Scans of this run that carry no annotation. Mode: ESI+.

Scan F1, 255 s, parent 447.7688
133.0851   46
144.0757   100
166.0905   49
188.1020   50
217.1045   54
232.1274   43
335.1313   49
362.3255   48
392.8691   51
399.0912   49

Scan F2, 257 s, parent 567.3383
324.8277   22
334.2176   19
380.7079   19
433.9190   20
453.9334   22
461.1965   23
470.8423   19
497.2268   25
521.2906   20
567.3317   100

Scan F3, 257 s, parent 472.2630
166.0867   74
177.1158   73
232.1367   100
308.1694   70
325.2332   74
341.9171   93
359.0975   96
431.5011   80
442.2422   76
469.2494   83

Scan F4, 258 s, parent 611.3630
222.1336   27
284.1667   26
284.9087   36
297.9381   27
375.8999   27
383.1194   26
478.1432   33
485.1670   26
609.2890   27
611.3578   100

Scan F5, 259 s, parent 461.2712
133.0858   60
143.0744   58
144.0795   100
199.0897   58
346.8963   49
358.8337   56
365.7321   57
367.2220   48
377.0006   48
416.3314   48

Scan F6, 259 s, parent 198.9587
120.9522   53
125.0320   48
135.9565   57
138.9589   85
139.9610   48
140.9469   48
157.9576   57
158.9601   48
174.9724   100
176.9802   49

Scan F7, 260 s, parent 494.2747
101.0623   17
144.0822   16
151.0409   13
239.0621   13
315.1651   13
332.9053   13
377.6654   16
406.3045   15
458.8912   13
494.2710   100

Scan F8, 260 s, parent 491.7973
133.0860   46
166.0918   51
210.1147   100
227.1301   54
232.1275   52
271.0717   50
293.0320   46
390.4154   50
400.8308   50
435.2134   51

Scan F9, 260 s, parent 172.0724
95.0499   43
116.9320   32
116.9504   41
118.9324   29
124.9719   46
134.9407   77
138.0485   55
138.9620   34
156.9619   100
170.0524   29

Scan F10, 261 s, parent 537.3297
116.0694   28
144.0806   32
185.0326   25
359.6706   27
417.1798   23
463.3012   29
463.8197   24
486.3375   25
491.2615   23
537.3231   100

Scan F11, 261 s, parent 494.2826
144.0755   91
155.1037   86
171.1180   79
233.1381   77
273.1530   77
322.1674   100
346.9216   80
359.6894   88
362.8934   89
444.2655   92

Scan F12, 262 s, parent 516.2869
117.0536   72
133.0870   100
233.1442   75
245.0972   67
279.1859   78
309.1761   77
415.4052   86
422.4323   77
432.8369   73
513.7692   81

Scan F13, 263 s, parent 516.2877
133.0894   41
147.0993   75
281.9798   40
331.1860   37
396.8319   45
409.8182   39
427.3557   40
463.2244   45
497.4945   100
497.9929   39

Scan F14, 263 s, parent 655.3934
117.0342   59
365.1116   100
402.8574   88
409.1537   64
430.6660   82
439.0832   66
484.1807   66
557.4318   68
565.8324   64
641.1616   59

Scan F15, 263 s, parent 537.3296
133.0848   30
219.1740   29
287.0795   27
295.1206   25
349.8864   28
365.1344   27
529.1768   29
529.2317   27
535.3481   26
537.3228   100

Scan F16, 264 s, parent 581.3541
299.1211   23
324.8743   18
352.1016   16
364.8457   17
385.9412   17
422.8380   19
466.9418   21
473.2985   21
578.7981   19
581.3474   100

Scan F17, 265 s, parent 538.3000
166.0943   29
221.1528   30
350.7323   27
439.0502   29
442.4766   28
442.9624   35
498.4880   36
507.5049   62
535.8062   26
538.2979   100

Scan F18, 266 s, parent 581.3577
196.9525   46
220.8894   47
235.9120   42
255.1731   43
277.1314   46
302.8675   46
318.1045   39
420.9368   63
426.8417   44
581.3538   100

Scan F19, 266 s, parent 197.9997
82.9590   43
92.1004   45
114.9572   49
120.9391   40
120.9559   46
138.9495   58
156.9632   38
158.9802   43
160.1110   41
174.9726   100

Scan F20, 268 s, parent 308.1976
155.1164   33
157.0384   30
210.1255   100
211.1345   47
215.0510   30
221.0168   30
238.1768   29
247.8944   31
276.1452   30
288.8936   28

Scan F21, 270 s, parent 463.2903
135.0822   48
198.1248   53
209.1351   47
227.1425   99
229.1595   54
271.0621   46
319.2395   100
337.2502   91
362.8452   47
412.2774   91

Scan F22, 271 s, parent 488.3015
151.0360   20
177.1086   20
244.1046   21
308.3511   23
366.8901   21
404.9978   23
413.2546   22
428.8468   32
457.3024   25
488.3054   100

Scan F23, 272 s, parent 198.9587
111.0412   44
116.9762   46
119.9635   45
120.9560   72
134.9396   43
138.9519   72
139.9539   91
140.9586   54
156.9634   100
174.9688   68

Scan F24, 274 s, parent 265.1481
95.0887   49
116.0610   45
120.0819   100
155.9801   52
156.9934   42
164.9241   44
167.0576   40
192.0672   52
209.8695   44
224.0897   44

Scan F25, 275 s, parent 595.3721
117.0688   29
195.1134   33
228.1631   32
410.0038   40
414.2585   33
424.8169   32
456.8682   29
510.2648   31
524.7316   31
595.3659   100

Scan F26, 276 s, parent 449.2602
243.1447   56
278.1696   54
323.2192   59
332.1650   59
355.9628   58
375.1132   60
377.1629   61
416.4938   58
447.2911   68
449.2549   100

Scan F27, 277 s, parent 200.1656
106.9884   36
114.0500   38
132.0491   35
138.9617   62
156.9626   100
157.9776   38
158.9703   46
159.9729   36
174.9704   42
184.9652   40

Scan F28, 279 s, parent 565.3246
90.9789   23
127.0317   25
231.0372   26
444.8285   24
446.9551   23
451.8960   25
503.2497   25
550.2798   23
563.3896   38
565.3199   100

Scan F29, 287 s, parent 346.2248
116.0677   31
174.0717   44
184.9791   28
185.0522   28
213.0915   28
230.1408   100
231.1401   47
241.2402   35
257.8514   29
287.1950   34

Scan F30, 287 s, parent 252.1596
105.0691   90
120.0924   84
135.0093   79
137.0963   74
185.9902   82
194.1420   100
195.9098   79
203.9155   80
216.9451   85
235.0422   82

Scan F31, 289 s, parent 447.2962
173.0766   6
188.9768   6
269.9361   6
308.9947   6
332.3538   6
336.8756   6
360.1962   6
410.2953   6
419.4866   6
447.2922   100

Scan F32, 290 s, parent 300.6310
98.9783   88
121.1042   92
140.1447   100
151.0606   93
154.9479   81
197.0896   83
211.0854   92
222.8997   80
224.1286   92
226.1265   86

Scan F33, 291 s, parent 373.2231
135.0506   37
235.1332   37
260.2148   47
282.0903   36
289.8753   48
317.1397   34
330.1981   38
338.8802   46
364.1806   36
373.2212   100

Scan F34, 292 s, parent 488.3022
148.1829   5
182.0668   5
271.1931   5
349.1835   5
353.3989   5
395.2697   5
413.2693   6
470.2869   5
485.7877   5
488.2992   100

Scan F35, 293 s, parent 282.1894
135.9403   33
141.0722   35
144.9925   37
146.1067   33
184.1108   100
185.1122   45
186.1202   35
201.9446   38
207.0650   34
216.2317   36

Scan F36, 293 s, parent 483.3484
149.1002   44
181.1174   40
201.1648   40
297.1520   56
299.8996   44
337.2466   100
363.8087   43
412.2815   48
428.8552   41
448.0331   44

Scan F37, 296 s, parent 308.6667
113.0682   50
115.9069   49
132.0905   100
154.1217   51
163.0410   59
174.0050   58
223.0456   54
225.0894   50
264.7135   71
307.1157   77

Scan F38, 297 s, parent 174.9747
107.0512   59
112.9645   47
116.0591   52
128.9617   54
131.0472   53
141.0677   53
145.1055   59
148.9620   52
156.9657   100
174.9771   100

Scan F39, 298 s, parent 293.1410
157.0609   55
160.1314   100
192.1116   46
214.1705   48
222.9473   57
225.1280   48
226.1595   55
236.1386   50
244.1390   61
249.1904   50

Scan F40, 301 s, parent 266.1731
98.9823   72
109.0973   41
127.0251   41
131.0835   43
152.9509   100
158.1128   51
182.9599   41
195.0830   45
234.8680   51
245.1133   54

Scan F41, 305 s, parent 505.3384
189.0095   6
216.0970   9
322.9292   7
346.9888   10
392.6603   8
409.0251   7
450.4754   7
487.4492   8
502.8390   7
505.3341   100

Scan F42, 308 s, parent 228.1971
104.9444   43
116.9352   53
119.0843   47
120.9486   45
138.9643   100
156.9736   44
160.8965   41
163.0304   45
168.9588   49
178.9088   43

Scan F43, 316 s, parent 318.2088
128.9819   41
144.0834   41
158.1504   41
167.1119   37
181.0730   100
183.0486   40
194.0838   70
195.0831   38
217.0874   37
226.1925   38

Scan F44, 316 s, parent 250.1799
116.9741   35
121.0275   46
152.0578   38
157.0135   40
197.1092   40
198.9718   38
205.1249   40
208.1174   47
216.9347   100
234.9509   39

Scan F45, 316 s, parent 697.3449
124.0747   22
233.1933   22
244.0674   22
366.1930   24
528.6740   29
579.2106   26
583.4380   24
695.3260   35
695.3955   49
697.3398   100

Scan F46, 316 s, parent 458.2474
107.0839   27
127.0373   26
150.0481   28
177.1192   23
231.0736   28
267.1246   23
272.1413   23
355.1865   100
356.1920   39
357.9408   24

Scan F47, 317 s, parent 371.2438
165.0879   37
194.9106   36
202.0805   37
219.0859   40
237.0999   39
250.0771   39
283.0173   49
306.3658   38
319.9000   40
371.2438   100

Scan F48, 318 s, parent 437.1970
122.0610   18
133.0161   15
137.0448   16
201.0463   21
219.0888   26
249.1086   16
264.9301   15
317.0408   17
332.1724   15
437.1964   100

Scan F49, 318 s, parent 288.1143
106.9933   25
115.0042   24
123.0614   22
145.1277   38
172.8934   22
190.1633   34
206.0810   23
219.0905   100
237.0989   37
245.9303   25

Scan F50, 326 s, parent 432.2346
119.0871   26
219.9171   16
250.1724   17
252.1268   17
273.9893   20
299.3549   16
329.1684   100
330.1658   28
345.1595   18
429.2463   16

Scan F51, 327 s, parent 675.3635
133.0997   70
161.1298   47
163.0639   79
259.2014   100
259.2216   46
311.1462   47
351.2533   60
353.1815   46
403.2010   45
539.6349   45

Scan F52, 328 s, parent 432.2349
105.0728   36
125.0563   46
172.0827   41
237.0688   34
261.0403   33
310.8757   34
329.1714   100
355.0089   39
373.1799   37
388.2439   61

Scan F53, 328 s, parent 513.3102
117.0708   73
183.1181   57
213.1227   58
237.1760   55
241.1930   100
250.1781   54
279.1892   55
351.1680   59
351.2500   73
460.8112   54

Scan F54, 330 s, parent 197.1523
91.0549   33
106.9769   30
120.9532   46
138.9520   100
138.9604   60
148.9618   37
156.9669   58
165.0266   54
174.9757   49
176.9772   26

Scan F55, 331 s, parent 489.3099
212.0958   84
232.0308   88
235.0938   86
249.1433   86
279.1001   79
321.8503   81
335.1245   100
378.3236   79
388.8993   79
411.8360   91

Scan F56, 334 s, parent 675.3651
145.0472   44
161.1292   68
173.1345   61
175.1504   69
241.1949   89
259.2028   67
260.2104   55
351.2537   100
520.3242   48
673.3451   48

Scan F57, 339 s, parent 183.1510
97.9632   30
98.9625   100
101.9477   26
106.9666   30
116.9914   27
126.9646   27
128.9390   28
134.9421   37
141.0747   34
181.1309   32

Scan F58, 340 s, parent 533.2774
226.9563   13
297.2447   11
318.1332   11
327.1457   12
334.2141   12
387.1270   12
438.0251   13
447.0937   13
477.2081   13
533.2736   100

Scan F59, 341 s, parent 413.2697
105.0710   30
110.0619   28
119.0849   100
133.0666   32
183.0080   28
201.0773   29
201.1083   31
233.9537   28
255.0684   29
305.1129   29

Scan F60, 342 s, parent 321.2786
121.1107   44
139.0697   33
179.0128   37
195.1274   32
209.1514   100
210.1544   68
215.8836   34
276.9130   33
314.8473   35
316.9273   37

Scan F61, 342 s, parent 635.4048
187.1562   56
295.1072   59
406.1804   47
437.2028   70
451.2739   51
453.1960   51
494.7049   51
532.8190   49
562.7929   66
635.3977   100

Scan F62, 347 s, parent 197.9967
91.0513   30
120.9548   34
137.0288   29
138.9342   32
138.9582   30
156.9732   48
158.9676   51
165.0856   36
166.9603   29
174.9673   100

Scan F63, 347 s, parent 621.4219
195.1000   25
342.1977   22
412.8834   34
437.1921   22
454.8084   22
475.1981   27
528.8763   23
547.9910   22
619.3923   100
621.4155   78

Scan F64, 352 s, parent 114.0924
110.9721   35
114.0908   100

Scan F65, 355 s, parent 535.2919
97.0787   10
117.1033   9
184.0732   10
271.1211   14
308.2185   9
323.1406   9
380.7975   9
533.2723   84
533.3283   10
535.2844   100

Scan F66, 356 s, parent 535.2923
147.1140   24
172.1013   16
266.0327   17
323.0868   22
345.1636   18
357.1630   24
386.1525   17
533.2721   100
533.3901   17
535.2899   91

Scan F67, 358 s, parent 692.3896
270.0408   71
278.2396   75
307.1224   70
357.6674   67
359.1545   70
437.1837   100
441.2262   75
463.7180   71
613.3131   95
614.8588   91

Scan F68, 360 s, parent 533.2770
144.0953   14
265.0891   14
275.1276   14
294.2021   15
301.1972   14
371.8824   14
405.9882   14
417.0264   15
523.9666   15
533.2695   100

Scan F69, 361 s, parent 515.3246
104.1070   56
105.0710   75
147.1131   66
159.1180   69
161.1328   48
184.0710   100
259.2098   59
261.2211   52
512.3491   54
513.3755   62

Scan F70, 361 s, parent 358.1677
109.0929   43
147.0296   44
156.0362   100
163.9520   50
179.0742   43
196.1050   41
277.1368   77
277.1650   41
293.0571   59
297.0459   50

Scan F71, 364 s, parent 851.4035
320.2456   4
349.1950   4
359.1734   5
401.3177   4
437.1922   100
438.1977   18
439.1983   13
439.8894   4
453.1716   7
714.5801   4

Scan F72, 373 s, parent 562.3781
104.1061   92
106.1202   25
132.1013   35
175.0328   25
178.1098   40
195.0663   25
275.1572   21
347.1633   23
453.1919   26
562.3729   100

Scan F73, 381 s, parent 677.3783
145.0475   22
155.1437   28
165.1621   18
245.2266   35
263.2369   100
337.2697   25
338.2831   21
365.1274   19
507.2453   19
677.3729   84

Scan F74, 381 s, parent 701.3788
215.1093   11
246.2300   8
302.0542   8
370.8120   9
392.3217   8
449.2808   10
490.2173   8
532.3503   11
644.2401   8
701.3708   100

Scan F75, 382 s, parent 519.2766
104.1088   11
163.1503   7
165.1722   7
184.0720   8
255.1796   8
263.2385   11
271.1301   100
272.1358   19
421.2066   7
451.2108   8

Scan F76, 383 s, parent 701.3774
115.8766   36
307.2859   31
325.1469   31
425.7034   31
444.1778   33
449.4789   36
527.1644   32
543.2242   38
554.8552   33
701.3716   100

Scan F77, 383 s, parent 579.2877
210.1810   25
271.1280   39
277.2175   24
301.1756   42
320.2593   25
332.1815   30
353.2635   100
367.1492   25
426.7224   26
577.3978   26

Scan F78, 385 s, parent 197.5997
106.9705   45
114.9691   60
138.9632   100
139.9537   45
148.0630   75
156.0784   47
156.9737   53
158.9686   78
174.9743   76
176.9857   46

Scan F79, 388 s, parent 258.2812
104.1070   100
118.9202   68
125.0944   39
136.9303   88
145.1029   38
162.9453   86
184.0694   55
192.9484   40
216.8118   43
246.1053   39

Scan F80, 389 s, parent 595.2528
286.3151   29
289.1518   100
332.1653   45
339.0016   37
347.1883   46
372.9887   31
467.7428   34
470.4844   43
577.2327   34
595.2501   49

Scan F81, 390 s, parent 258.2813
99.0466   66
100.9563   40
109.0619   38
118.9205   100
129.0203   38
129.9080   38
145.0573   43
162.9474   72
180.9587   43
200.9193   39

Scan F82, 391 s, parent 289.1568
98.9765   58
111.0331   47
124.0106   50
135.1180   57
136.9319   100
153.0020   53
162.9496   47
184.1570   56
211.1552   48
249.1821   88

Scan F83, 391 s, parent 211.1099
97.9653   45
98.9850   100
109.0995   50
110.9744   53
129.0612   50
135.0810   46
137.0031   47
150.9532   55
192.0925   55
200.9998   49

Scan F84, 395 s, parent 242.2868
97.1041   42
98.0970   37
118.9186   100
128.0498   38
130.0871   44
136.9309   97
154.9445   73
157.0183   37
176.9416   37
179.1458   42

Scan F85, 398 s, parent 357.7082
105.0704   100
119.0873   98
120.0898   48
131.0847   45
135.1199   46
157.1305   45
171.1025   43
175.1432   42
200.1355   56
339.1656   60

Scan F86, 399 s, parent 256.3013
98.9881   61
117.0730   52
135.9656   52
150.9870   47
161.0239   49
179.9886   57
188.0201   46
201.0939   47
207.9506   56
256.3007   100

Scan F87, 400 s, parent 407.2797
123.0414   21
133.0940   25
140.0551   22
140.1446   23
167.0447   23
251.1355   21
282.9768   21
296.1713   21
389.2674   100
407.2773   23

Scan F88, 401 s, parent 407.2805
104.1083   97
113.0639   55
165.0548   86
228.9940   59
236.9837   53
250.1434   73
270.1129   56
348.1953   59
389.2708   100
390.2666   87

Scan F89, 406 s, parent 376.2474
192.9954   22
198.1109   25
253.7797   23
261.1599   40
270.1616   43
279.1631   32
285.1645   24
314.0648   32
373.7233   30
376.2474   100

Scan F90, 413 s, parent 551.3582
104.1062   4
174.1145   12
215.1065   4
231.2190   4
301.1364   6
365.3089   6
367.3214   4
410.7180   4
505.5164   4
551.3551   100

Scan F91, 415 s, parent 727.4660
105.0710   22
235.1396   16
307.1259   16
308.1487   17
331.1395   17
333.1563   17
380.2501   20
557.2683   16
639.3849   18
727.4617   100

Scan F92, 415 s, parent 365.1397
102.0151   49
107.0861   49
123.1012   57
125.0010   49
128.9910   52
130.0738   58
179.1417   100
187.1482   49
201.1650   54
239.1241   54

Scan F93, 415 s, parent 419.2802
155.0683   8
156.1072   8
199.0927   13
213.1669   7
276.0661   7
293.1250   9
295.0871   9
357.2411   8
389.2717   7
419.2761   100

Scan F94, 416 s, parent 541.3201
270.3148   14
271.1286   13
273.1453   10
274.1477   6
289.1205   10
289.1483   5
291.2295   9
293.1296   10
293.1717   100
294.1723   19

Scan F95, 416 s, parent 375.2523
117.0685   86
147.0056   82
156.9613   94
160.0937   100
163.0537   82
188.0779   86
188.1215   83
247.1557   82
262.0550   83
363.1337   91

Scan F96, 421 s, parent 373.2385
105.0097   81
115.0490   100
197.0672   70
229.0780   68
231.0372   72
264.1337   70
265.2152   72
269.1190   66
289.1541   82
340.1418   84

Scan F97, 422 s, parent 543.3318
181.0548   8
270.3135   14
272.1294   8
273.1427   22
291.1883   9
291.2307   11
292.2255   7
293.1718   100
294.1782   19
297.1790   9

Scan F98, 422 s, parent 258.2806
92.0585   40
99.0441   100
111.0497   41
115.0641   41
160.9863   45
174.1283   37
177.0001   40
207.0336   45
210.9004   41
216.9290   38

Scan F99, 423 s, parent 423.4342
140.1450   100
141.1432   26
208.1147   23
226.0488   23
252.1525   33
259.9584   29
261.1567   23
269.0703   24
309.1313   27
324.0357   24

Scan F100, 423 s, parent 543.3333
177.1273   9
270.3114   19
271.3183   11
273.1447   26
291.2307   29
293.1725   100
294.1766   23
297.1423   12
301.1390   18
351.8443   10

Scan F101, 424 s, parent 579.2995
129.9920   7
150.1667   7
207.0995   7
270.3152   9
301.1409   100
302.1432   21
331.2115   7
333.2101   8
576.4226   12
577.2962   9

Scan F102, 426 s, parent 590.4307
133.0871   100
137.0588   34
249.1117   34
270.3196   47
291.2326   73
295.1824   32
301.1376   68
319.1955   36
333.1379   46
403.2933   43

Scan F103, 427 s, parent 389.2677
125.1188   53
149.0296   58
157.1060   61
166.1277   56
176.1087   57
213.0416   54
277.1746   51
278.0301   55
301.9019   64
389.2652   100

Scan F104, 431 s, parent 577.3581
179.0878   26
199.1517   31
220.1184   33
286.3106   100
287.3100   37
288.3133   26
293.1711   28
301.1397   36
303.1182   30
575.4113   45

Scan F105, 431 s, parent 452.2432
114.9735   54
119.0880   58
194.1225   55
297.1901   58
317.1507   54
327.1331   93
345.1344   88
349.2286   64
407.3811   63
449.2675   100

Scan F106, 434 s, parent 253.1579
55.9453   42
103.0549   52
115.0534   40
116.0654   41
118.9248   72
127.0117   60
136.9340   100
162.1019   48
164.9269   58
193.0341   40

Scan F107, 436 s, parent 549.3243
273.1438   95
274.1463   15
285.1430   19
297.1425   23
297.2401   21
298.1502   14
299.1614   100
300.1622   16
301.1394   17
506.2894   18

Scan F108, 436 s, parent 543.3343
181.0467   6
271.1255   3
273.1456   21
274.1482   3
291.2267   3
293.1202   3
293.1714   100
294.1743   18
295.1784   6
487.2692   3

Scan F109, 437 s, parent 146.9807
105.0891   52
106.0626   33
115.0574   50
117.0428   41
118.0527   40
120.0811   36
128.0656   60
129.0721   100
133.0732   49

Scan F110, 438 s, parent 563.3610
125.8837   5
286.3116   11
291.2259   9
293.1731   100
294.1270   5
294.1742   16
295.1778   6
297.2414   6
311.2522   12
561.3945   10

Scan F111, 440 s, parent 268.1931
91.0550   95
105.0693   100
153.1078   54
158.9700   53
174.9725   51
187.1211   51
190.0264   62
201.0691   61
229.0860   71
236.0899   51

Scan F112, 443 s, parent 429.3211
104.1060   18
213.0734   19
245.1534   17
303.0752   16
331.2222   16
336.3749   17
369.0660   16
373.2186   17
404.1088   18
429.3217   100

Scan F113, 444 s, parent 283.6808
111.1188   83
133.1055   100
139.0065   95
152.0945   84
156.9834   95
173.0351   98
201.0545   81
228.1570   86
275.0908   88
275.1832   88

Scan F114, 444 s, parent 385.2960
109.1013   13
120.0768   10
145.1050   11
171.0661   15
191.0507   10
204.9964   11
226.1262   10
272.8835   11
276.1127   17
385.2906   100

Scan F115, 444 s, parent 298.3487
104.1073   65
136.9313   100
154.9415   77
162.9415   60
181.0262   31
184.9435   32
185.0771   32
192.9634   56
196.9776   32
298.3460   41

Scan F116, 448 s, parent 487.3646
109.1014   11
194.0972   10
198.0939   12
239.0960   10
269.0929   12
335.1972   11
375.2458   12
419.1667   11
465.2404   11
487.3612   100

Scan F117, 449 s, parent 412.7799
164.1583   33
221.1173   36
284.1752   33
299.1607   100
299.3587   31
303.2037   38
310.2343   35
311.2026   35
371.1839   31
411.2718   38

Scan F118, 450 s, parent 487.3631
191.1470   11
207.0726   10
217.1104   10
235.0934   13
282.8964   10
329.0236   10
419.1814   10
433.3054   10
485.3333   10
487.3591   100

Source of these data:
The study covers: Acropora, Porites
Instrument: maXis
Study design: Coral holobionts on remote reef islands were sampled along transects across the interface with competing algae or other corals. Samples A to E run from coral, through the interaction zone, into the competitor. The study tests how self versus non-self interactions change the coral metabolome.
Setting: Malden island
Extract: 70% methanol
Transect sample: A
Method: maXis qTOF positive mode
Material: coral or algae tissue disc
Dataset: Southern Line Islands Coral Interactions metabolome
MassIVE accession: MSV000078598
